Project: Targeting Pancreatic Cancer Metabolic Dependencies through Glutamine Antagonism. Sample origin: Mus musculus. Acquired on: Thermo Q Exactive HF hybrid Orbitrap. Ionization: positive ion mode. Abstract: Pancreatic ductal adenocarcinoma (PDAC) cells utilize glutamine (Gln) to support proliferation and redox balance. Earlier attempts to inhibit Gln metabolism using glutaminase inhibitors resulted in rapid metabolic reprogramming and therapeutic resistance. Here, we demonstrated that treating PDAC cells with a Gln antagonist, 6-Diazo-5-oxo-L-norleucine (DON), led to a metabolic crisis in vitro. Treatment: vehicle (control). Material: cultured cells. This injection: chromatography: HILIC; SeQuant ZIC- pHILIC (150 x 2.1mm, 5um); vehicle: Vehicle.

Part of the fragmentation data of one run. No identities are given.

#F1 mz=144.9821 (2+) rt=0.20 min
62.930 564; 78.011 85; 78.022 189; 78.034 108; 78.043 112
78.049 114; 78.058 94; 121.881 69; 121.903 135; 121.926 184
121.937 65; 121.955 142; 121.966 999; 144.982 336

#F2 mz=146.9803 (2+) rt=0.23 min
64.928 597; 78.024 402; 78.033 300; 78.040 250; 78.045 409
78.052 214; 108.650 182; 121.882 157; 121.910 388; 121.927 496
121.941 224; 121.950 406; 123.965 999; 146.981 279

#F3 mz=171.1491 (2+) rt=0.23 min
55.055 157; 72.045 559; 78.024 279; 78.038 166; 78.040 174
78.044 135; 78.049 176; 89.072 473; 121.908 338; 121.923 117
121.934 257; 121.957 202; 125.108 999; 171.149 718

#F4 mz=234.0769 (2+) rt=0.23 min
78.014 80; 78.023 149; 78.028 64; 78.038 108; 78.044 99
78.050 91; 78.056 62; 112.074 207; 121.908 172; 121.927 167
121.938 56; 121.951 183; 144.993 910; 234.077 999

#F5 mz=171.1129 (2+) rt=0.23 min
55.055 101; 72.045 316; 78.016 64; 78.026 176; 78.034 98
78.040 89; 78.046 138; 89.072 318; 121.906 108; 121.936 207
121.948 73; 121.959 104; 125.107 657; 171.113 999

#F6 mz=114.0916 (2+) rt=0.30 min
69.071 87; 78.010 64; 78.019 87; 78.025 82; 78.033 128
78.046 142; 78.057 64; 79.055 120; 96.082 71; 114.092 999
121.902 130; 121.920 60; 121.930 175; 121.954 118

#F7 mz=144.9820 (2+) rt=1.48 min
62.930 460; 78.013 75; 78.024 157; 78.037 109; 78.046 150
78.051 52; 78.061 47; 108.753 60; 121.884 48; 121.907 154
121.917 52; 121.930 169; 121.967 999; 144.983 74

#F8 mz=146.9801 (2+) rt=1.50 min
64.928 494; 78.009 143; 78.023 328; 78.031 110; 78.036 177
78.040 157; 78.046 325; 78.057 152; 121.886 142; 121.900 167
121.911 177; 121.928 320; 121.947 344; 123.965 999

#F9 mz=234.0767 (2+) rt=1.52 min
78.013 33; 78.022 53; 78.038 61; 78.045 38; 78.050 42
109.242 31; 112.074 194; 121.902 35; 121.913 48; 121.931 109
121.957 70; 144.993 999; 163.004 43; 234.077 922

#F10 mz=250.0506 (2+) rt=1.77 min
78.015 212; 78.025 682; 78.035 421; 78.043 259; 78.049 663
78.056 192; 78.061 202; 121.902 224; 121.913 489; 121.931 818
121.948 283; 121.958 369; 160.967 738; 250.052 999

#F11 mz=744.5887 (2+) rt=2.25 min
56.050 11; 60.082 35; 71.074 61; 86.097 213; 98.985 101
104.107 25; 121.932 10; 125.000 186; 184.073 999; 603.532 12
744.589 386

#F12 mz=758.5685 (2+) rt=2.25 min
56.050 12; 60.082 37; 71.074 68; 86.097 242; 98.985 113
104.108 23; 125.000 202; 184.073 999; 758.569 352

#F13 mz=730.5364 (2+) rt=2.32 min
56.050 11; 60.082 44; 71.074 68; 86.097 235; 98.985 113
104.108 20; 125.000 206; 184.073 999; 730.538 413

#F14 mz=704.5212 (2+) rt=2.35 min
56.050 12; 60.082 35; 71.074 60; 86.097 218; 98.985 109
104.108 24; 121.907 12; 121.926 11; 121.952 12; 125.000 186
184.073 999; 185.077 48; 704.519 257

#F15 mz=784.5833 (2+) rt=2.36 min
56.050 12; 60.082 37; 71.074 73; 78.046 10; 86.097 245
98.985 115; 104.107 24; 121.953 10; 125.000 199; 184.073 999
185.076 11; 784.584 372

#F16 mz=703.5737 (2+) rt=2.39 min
60.082 30; 71.074 57; 78.021 15; 78.041 12; 86.097 205
98.985 95; 104.108 25; 121.908 12; 121.926 17; 121.947 18
125.000 186; 184.073 999; 185.077 11; 703.576 305

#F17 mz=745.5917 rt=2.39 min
56.050 12; 60.082 37; 71.074 64; 86.097 222; 87.100 28
98.985 118; 104.107 20; 121.906 15; 121.925 12; 121.950 16
125.000 208; 184.073 999; 185.077 131; 745.592 448

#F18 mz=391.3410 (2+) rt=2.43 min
57.034 304; 57.071 271; 71.086 322; 75.045 403; 85.102 148
115.076 83; 121.029 92; 131.070 216; 133.086 110; 149.023 999
149.081 249; 167.034 211; 167.091 153; 391.342 161

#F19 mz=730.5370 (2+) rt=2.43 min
56.050 11; 60.082 36; 71.074 65; 86.097 238; 98.985 110
104.108 23; 125.000 199; 184.073 999; 730.538 423

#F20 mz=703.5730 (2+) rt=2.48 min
60.082 34; 71.074 55; 78.022 11; 78.037 15; 78.049 13
86.097 198; 98.985 100; 104.108 27; 121.931 24; 121.955 15
125.000 189; 184.073 999; 210.934 12; 703.576 323

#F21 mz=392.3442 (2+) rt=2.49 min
57.034 669; 57.071 555; 71.086 456; 75.045 816; 78.020 291
78.046 435; 121.910 360; 121.932 421; 121.948 385; 131.071 437
149.023 999; 149.081 429; 150.027 431; 392.345 505

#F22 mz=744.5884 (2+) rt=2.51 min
56.050 12; 60.082 38; 71.074 68; 78.025 10; 86.097 242
98.985 113; 104.107 30; 125.000 215; 184.073 999; 603.534 19
744.589 438

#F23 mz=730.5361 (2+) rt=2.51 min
56.050 10; 60.082 31; 71.074 60; 78.048 10; 86.097 231
98.985 100; 104.107 20; 121.908 10; 121.935 14; 125.000 188
184.073 999; 730.538 412

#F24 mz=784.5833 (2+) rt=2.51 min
60.082 38; 71.074 67; 78.024 12; 78.047 12; 86.097 233
98.985 107; 104.107 21; 121.951 11; 125.000 188; 184.073 999
185.077 10; 784.584 388

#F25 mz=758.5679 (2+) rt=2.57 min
56.050 12; 60.082 36; 71.074 64; 86.097 228; 98.985 108
104.107 22; 125.000 189; 184.073 999; 758.569 340

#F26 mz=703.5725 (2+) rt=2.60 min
60.082 43; 71.074 64; 78.022 17; 78.034 13; 86.097 215
98.985 96; 104.108 26; 121.907 22; 121.931 22; 121.950 20
125.000 190; 184.073 999; 301.523 13; 703.575 304

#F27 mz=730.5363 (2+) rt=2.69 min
60.082 37; 71.074 66; 78.022 13; 78.044 13; 86.097 234
98.985 109; 104.108 25; 121.906 15; 121.924 13; 121.950 14
125.000 192; 184.073 999; 730.538 412

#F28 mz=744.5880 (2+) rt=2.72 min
56.050 10; 60.082 32; 71.074 60; 78.022 10; 86.097 213
98.985 102; 104.108 26; 121.903 10; 121.931 13; 125.000 199
184.073 999; 210.564 11; 603.535 22; 744.589 378

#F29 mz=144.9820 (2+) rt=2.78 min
62.930 576; 78.021 91; 78.026 99; 78.033 146; 78.038 64
78.046 195; 78.056 87; 109.466 65; 109.485 71; 121.905 218
121.929 318; 121.945 127; 121.966 999; 144.982 106

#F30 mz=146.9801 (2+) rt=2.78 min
64.928 471; 78.012 213; 78.024 481; 78.031 252; 78.036 333
78.045 630; 78.054 284; 121.902 481; 121.913 243; 121.925 720
121.936 331; 121.944 253; 121.954 404; 123.965 999

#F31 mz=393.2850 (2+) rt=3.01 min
57.071 104; 78.011 35; 78.024 79; 78.032 47; 78.038 38
78.043 56; 78.049 60; 78.059 36; 121.884 37; 121.910 70
121.926 89; 121.936 38; 121.947 71; 376.259 999

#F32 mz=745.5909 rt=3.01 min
60.082 36; 71.074 63; 78.024 23; 78.050 25; 86.097 231
87.100 26; 98.985 126; 104.108 23; 121.936 31; 125.000 224
184.073 999; 185.077 143; 604.535 27; 745.592 529

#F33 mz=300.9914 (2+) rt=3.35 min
78.021 64; 78.032 56; 78.046 95; 108.004 95; 121.906 90
121.928 113; 121.955 69; 122.006 77; 130.040 36; 165.978 218
166.987 51; 212.082 56; 283.282 59; 300.992 999

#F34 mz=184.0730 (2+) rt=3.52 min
60.082 136; 78.014 125; 78.027 140; 78.035 299; 78.046 292
78.057 113; 86.097 464; 98.985 120; 121.906 259; 121.916 121
121.932 465; 121.954 303; 125.000 258; 184.073 999

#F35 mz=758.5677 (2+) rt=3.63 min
56.050 11; 60.082 38; 71.074 58; 86.097 229; 98.985 109
104.107 25; 125.000 191; 184.073 999; 758.569 393

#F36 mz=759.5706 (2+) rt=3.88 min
60.082 38; 71.074 72; 78.024 23; 78.037 18; 78.047 24
86.097 245; 87.100 34; 98.985 114; 104.108 22; 121.957 19
125.000 193; 184.073 999; 185.077 132; 759.572 465

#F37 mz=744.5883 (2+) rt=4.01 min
60.082 31; 71.074 63; 78.024 16; 78.041 14; 86.097 230
98.985 113; 104.107 25; 121.905 18; 121.926 18; 121.953 17
125.000 192; 184.073 999; 603.534 20; 744.589 434

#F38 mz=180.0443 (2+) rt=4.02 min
61.003 494; 78.024 458; 78.036 463; 78.044 260; 86.045 714
89.010 397; 115.025 447; 121.902 250; 121.913 305; 121.924 326
121.935 377; 121.952 535; 133.036 896; 180.044 999

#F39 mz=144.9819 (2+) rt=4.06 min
62.930 456; 78.015 65; 78.022 174; 78.036 140; 78.040 65
78.046 181; 78.056 105; 121.885 69; 121.910 195; 121.935 119
121.943 142; 121.956 177; 121.966 999; 144.983 100

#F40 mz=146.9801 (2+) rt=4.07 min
64.928 463; 78.013 211; 78.026 351; 78.034 208; 78.039 165
78.045 206; 78.050 231; 78.060 167; 108.994 184; 121.912 404
121.926 278; 121.937 288; 121.958 342; 123.965 999

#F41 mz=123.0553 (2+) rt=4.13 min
53.039 22; 78.009 5; 78.014 6; 78.025 15; 78.035 19
78.044 16; 78.058 9; 80.050 383; 96.045 128; 106.029 21
123.056 999

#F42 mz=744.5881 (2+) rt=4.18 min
60.082 28; 71.074 54; 78.038 20; 78.051 16; 86.097 222
98.985 103; 104.107 17; 121.910 18; 121.928 13; 121.952 15
125.000 188; 184.073 999; 603.536 25; 744.589 458

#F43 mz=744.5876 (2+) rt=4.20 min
60.082 36; 71.074 62; 78.023 19; 78.035 15; 78.049 17
86.097 235; 98.985 100; 104.107 26; 121.936 16; 121.954 23
125.000 186; 184.073 999; 603.539 21; 744.590 426

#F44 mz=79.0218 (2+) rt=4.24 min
61.011 271; 62.019 75; 62.991 33; 63.999 957; 79.022 999

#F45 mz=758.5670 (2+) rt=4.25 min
56.050 11; 60.082 38; 71.074 65; 78.040 11; 78.049 12
86.097 234; 98.985 96; 104.107 20; 121.911 12; 121.935 15
121.953 11; 125.000 189; 184.073 999; 758.570 378

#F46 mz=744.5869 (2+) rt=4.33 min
60.082 35; 71.074 57; 78.023 17; 78.038 13; 78.045 14
86.097 222; 98.985 100; 104.107 23; 121.905 15; 121.935 20
125.000 197; 184.073 999; 603.534 24; 744.590 444

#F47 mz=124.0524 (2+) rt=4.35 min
53.039 23; 54.043 33; 78.025 23; 78.036 20; 78.045 20
79.038 51; 80.050 264; 81.053 999; 96.045 98; 97.048 313
107.032 55; 121.906 25; 121.928 28; 121.955 19

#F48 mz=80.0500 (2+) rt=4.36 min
53.039 31; 62.015 35; 63.999 79; 64.998 58; 65.002 92
78.021 33; 78.025 73; 78.032 53; 78.037 62; 78.042 34
78.046 31; 78.051 83; 78.059 32; 80.050 999

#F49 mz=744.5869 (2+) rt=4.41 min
60.082 31; 71.074 63; 78.029 18; 78.039 22; 86.097 222
98.985 110; 104.107 20; 121.910 24; 121.932 29; 121.959 23
125.000 186; 184.073 999; 603.531 22; 744.589 475

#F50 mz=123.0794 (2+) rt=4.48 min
53.039 55; 78.027 13; 78.035 92; 78.047 24; 80.050 999
96.045 292; 106.029 49

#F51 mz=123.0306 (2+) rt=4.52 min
53.039 48; 68.050 11; 78.035 89; 78.040 19; 78.051 28
78.062 15; 80.050 999; 96.045 280; 106.029 45

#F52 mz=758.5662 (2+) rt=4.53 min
60.082 35; 71.074 66; 78.036 11; 78.047 13; 86.097 219
98.985 94; 104.107 23; 121.911 17; 121.937 15; 121.956 16
125.000 195; 184.073 999; 301.475 11; 758.570 386

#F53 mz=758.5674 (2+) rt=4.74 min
56.050 12; 60.082 35; 71.074 62; 78.025 15; 78.036 12
78.050 11; 86.097 225; 98.985 110; 104.107 20; 121.937 14
121.952 16; 125.000 198; 184.073 999; 758.570 400

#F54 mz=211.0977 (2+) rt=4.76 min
78.023 33; 78.029 30; 78.035 25; 78.044 40; 78.050 49
121.891 25; 121.914 51; 121.936 52; 121.944 29; 121.955 52
121.971 28; 184.087 45; 194.071 98; 211.098 999

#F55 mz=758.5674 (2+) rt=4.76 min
60.082 33; 71.074 62; 78.027 15; 78.051 14; 86.097 221
98.985 98; 104.108 19; 121.932 17; 121.953 11; 125.000 188
184.073 999; 758.570 392

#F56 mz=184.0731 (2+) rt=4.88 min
78.015 169; 78.025 424; 78.036 297; 78.050 506; 78.059 173
86.097 379; 98.984 163; 121.908 285; 121.920 263; 121.930 367
121.940 224; 121.956 548; 125.000 293; 184.073 999

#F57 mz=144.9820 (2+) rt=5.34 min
62.930 479; 78.011 71; 78.026 163; 78.035 136; 78.043 63
78.048 192; 78.055 60; 78.059 64; 109.415 60; 121.909 193
121.928 174; 121.953 182; 121.967 999; 144.983 55

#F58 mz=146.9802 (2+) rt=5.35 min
64.928 445; 78.012 186; 78.021 229; 78.027 389; 78.037 382
78.049 541; 78.061 239; 121.914 332; 121.932 650; 121.946 187
121.956 516; 121.980 172; 123.965 999; 126.764 165

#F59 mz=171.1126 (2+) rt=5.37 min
57.058 48; 78.027 106; 78.036 89; 78.048 135; 78.054 53
84.082 61; 121.887 51; 121.916 90; 121.934 182; 121.943 49
121.957 121; 125.108 675; 153.074 111; 171.113 999

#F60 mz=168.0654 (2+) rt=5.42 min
78.016 91; 78.025 131; 78.038 188; 78.050 187; 94.066 165
108.853 100; 121.917 159; 121.933 273; 121.946 99; 121.955 199
121.969 100; 123.011 88; 150.055 999; 168.067 923

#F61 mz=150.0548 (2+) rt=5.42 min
78.025 269; 78.039 209; 78.050 200; 78.061 120; 94.066 382
121.906 216; 121.917 134; 121.933 401; 121.955 274; 121.977 142
122.060 263; 126.420 114; 150.055 999; 168.066 170

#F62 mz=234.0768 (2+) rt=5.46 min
78.023 162; 78.029 195; 78.036 331; 78.047 354; 78.058 184
112.074 235; 121.911 356; 121.927 264; 121.939 302; 121.950 142
121.960 196; 144.993 999; 213.427 165; 234.077 921

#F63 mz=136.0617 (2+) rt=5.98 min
78.014 22; 78.025 51; 78.033 14; 78.039 34; 78.047 47
78.058 20; 92.025 21; 94.040 27; 119.036 136; 121.906 37
121.932 62; 121.950 35; 121.979 15; 136.062 999

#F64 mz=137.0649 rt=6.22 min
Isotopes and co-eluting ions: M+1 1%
78.012 78; 78.022 80; 78.027 68; 78.037 170; 78.044 89
78.050 94; 78.057 73; 120.039 165; 121.903 72; 121.914 103
121.933 234; 121.947 77; 121.958 98; 137.066 999

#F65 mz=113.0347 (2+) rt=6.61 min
70.030 555; 78.024 62; 78.036 82; 78.045 45; 78.051 46
95.024 42; 95.061 51; 96.009 463; 113.035 999; 121.906 51
121.921 42; 121.929 108; 121.941 44; 121.959 53

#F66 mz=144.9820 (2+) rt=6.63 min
62.930 509; 78.011 70; 78.022 88; 78.027 78; 78.033 126
78.039 99; 78.048 203; 78.057 71; 109.245 75; 121.887 69
121.908 221; 121.930 267; 121.949 161; 121.967 999

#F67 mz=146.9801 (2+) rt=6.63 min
64.928 519; 78.012 153; 78.024 457; 78.035 302; 78.044 394
78.050 150; 78.058 202; 108.526 160; 121.899 163; 121.910 347
121.922 166; 121.933 374; 121.951 459; 123.965 999

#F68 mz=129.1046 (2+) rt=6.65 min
57.053 25; 78.020 19; 78.026 44; 78.037 24; 78.045 60
83.059 20; 98.078 93; 100.094 76; 101.070 126; 111.082 568
121.911 50; 121.933 47; 121.949 50; 129.105 999

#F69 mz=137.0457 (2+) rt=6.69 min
55.030 22; 78.012 15; 78.024 32; 78.036 25; 78.045 28
78.060 17; 82.041 31; 94.041 65; 110.035 122; 119.036 105
121.911 29; 121.935 32; 121.952 31; 137.046 999

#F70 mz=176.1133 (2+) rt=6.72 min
78.024 17; 78.033 16; 78.047 16; 85.075 20; 98.078 20
100.094 29; 101.070 17; 111.081 197; 114.073 16; 121.909 17
121.929 25; 129.105 999; 140.079 32; 176.114 40

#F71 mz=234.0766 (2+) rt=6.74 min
78.024 80; 78.033 43; 78.044 71; 78.050 29; 78.056 29
112.074 228; 121.887 32; 121.903 58; 121.914 29; 121.930 97
121.953 82; 144.993 999; 163.003 47; 234.077 887

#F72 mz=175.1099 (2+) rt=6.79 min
72.082 187; 78.018 54; 78.023 127; 78.036 85; 78.044 120
78.059 61; 108.847 53; 110.078 224; 121.898 53; 121.910 124
121.933 102; 121.950 138; 128.101 999; 129.105 67

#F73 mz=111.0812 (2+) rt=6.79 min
57.053 117; 78.021 64; 78.027 106; 78.032 57; 78.038 126
78.046 136; 78.059 72; 83.060 60; 101.070 496; 108.527 66
111.081 999; 121.906 131; 121.927 179; 121.953 153

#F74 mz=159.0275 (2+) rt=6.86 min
78.014 189; 78.024 350; 78.034 149; 78.047 315; 78.059 148
121.887 145; 121.906 346; 121.926 215; 121.936 198; 121.945 194
121.950 298; 121.961 140; 121.974 132; 159.028 999

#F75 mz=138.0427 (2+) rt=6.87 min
55.030 193; 78.037 150; 78.050 143; 82.041 151; 83.044 163
94.041 144; 95.044 464; 110.035 422; 111.032 150; 111.039 999
120.040 968; 121.914 126; 121.932 233; 121.954 212

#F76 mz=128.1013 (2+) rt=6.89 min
78.022 90; 78.028 82; 78.038 112; 78.050 82; 97.075 65
99.091 91; 100.066 63; 110.078 619; 121.910 171; 121.927 120
121.938 72; 121.952 160; 121.976 73; 128.101 999

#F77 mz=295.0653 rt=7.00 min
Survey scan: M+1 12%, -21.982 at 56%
78.013 108; 78.027 227; 78.037 280; 78.041 136; 78.048 355
78.060 155; 121.905 204; 121.916 155; 121.934 370; 121.943 206
121.957 249; 121.979 100; 159.028 999; 212.215 162

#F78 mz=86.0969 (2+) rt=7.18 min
51.272 129; 54.198 133; 55.746 143; 64.328 99; 77.991 145
78.014 286; 78.023 527; 78.032 259; 78.037 585; 78.049 668
78.060 321; 86.097 999; 93.087 122

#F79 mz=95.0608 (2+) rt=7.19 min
54.035 97; 54.186 26; 68.050 211; 78.013 36; 78.026 98
78.034 42; 78.040 58; 78.046 33; 78.051 72; 78.062 41
95.061 999; 108.875 28; 108.883 42; 108.893 26

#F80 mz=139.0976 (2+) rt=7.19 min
78.012 87; 78.017 91; 78.026 247; 78.035 194; 78.048 257
78.058 122; 81.045 999; 92.111 677; 121.910 280; 121.928 234
121.939 100; 121.951 234; 122.071 347; 139.098 386

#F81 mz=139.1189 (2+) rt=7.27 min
78.011 34; 78.024 83; 78.037 96; 78.047 110; 78.052 33
81.045 644; 92.111 999; 108.914 55; 121.885 38; 121.910 113
121.924 42; 121.935 138; 121.954 108; 122.072 294

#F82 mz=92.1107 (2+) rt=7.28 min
56.013 437; 74.087 246; 78.001 148; 78.014 289; 78.026 616
78.034 261; 78.039 540; 78.049 647; 78.054 172; 78.059 266
87.269 172; 92.111 999; 93.982 161; 108.423 213

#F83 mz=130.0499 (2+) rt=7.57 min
56.050 68; 78.014 27; 78.026 72; 78.039 57; 78.049 74
78.060 24; 84.045 999; 121.890 26; 121.915 48; 121.929 60
121.941 49; 121.951 29; 121.961 50; 130.050 122

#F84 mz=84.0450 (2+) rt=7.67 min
54.184 27; 56.050 508; 73.348 25; 78.010 29; 78.014 42
78.020 29; 78.024 170; 78.034 90; 78.043 40; 78.047 166
78.055 52; 78.060 73; 84.045 999; 104.637 28

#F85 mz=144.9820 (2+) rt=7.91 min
62.930 551; 78.010 80; 78.020 65; 78.025 170; 78.035 166
78.048 201; 78.055 49; 78.060 53; 109.387 67; 121.907 231
121.930 242; 121.952 220; 121.967 999; 144.982 85

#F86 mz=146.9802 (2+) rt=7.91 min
64.928 561; 78.010 181; 78.020 194; 78.025 368; 78.036 388
78.047 506; 78.060 164; 121.884 151; 121.902 279; 121.913 240
121.922 195; 121.933 640; 121.957 340; 123.964 999

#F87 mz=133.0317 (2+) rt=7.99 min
58.996 109; 61.012 677; 78.023 128; 78.037 146; 78.046 143
85.011 101; 85.029 129; 87.027 999; 87.101 117; 121.914 129
121.927 130; 121.938 88; 121.958 111; 133.032 328

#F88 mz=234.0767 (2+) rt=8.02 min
78.026 120; 78.037 108; 78.050 91; 112.074 177; 121.906 77
121.916 51; 121.926 50; 121.937 101; 121.952 102; 121.978 36
144.993 999; 163.003 44; 213.444 56; 234.077 874

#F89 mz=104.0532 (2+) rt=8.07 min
56.050 315; 61.011 999; 62.930 86; 78.024 67; 78.030 29
78.035 49; 78.041 48; 78.049 107; 78.062 37; 121.909 85
121.929 95; 121.941 31; 121.948 35; 121.955 108

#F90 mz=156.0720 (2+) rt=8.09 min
60.057 971; 63.018 591; 77.028 62; 78.027 48; 78.035 46
78.046 40; 78.068 54; 91.040 111; 107.066 227; 109.064 999
121.930 75; 121.951 48; 138.049 682; 156.072 138

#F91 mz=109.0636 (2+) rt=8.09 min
60.057 424; 63.018 999; 78.013 31; 78.025 85; 78.038 58
78.048 79; 78.059 40; 94.019 24; 121.890 24; 121.905 49
121.916 32; 121.932 110; 121.951 66; 126.512 38
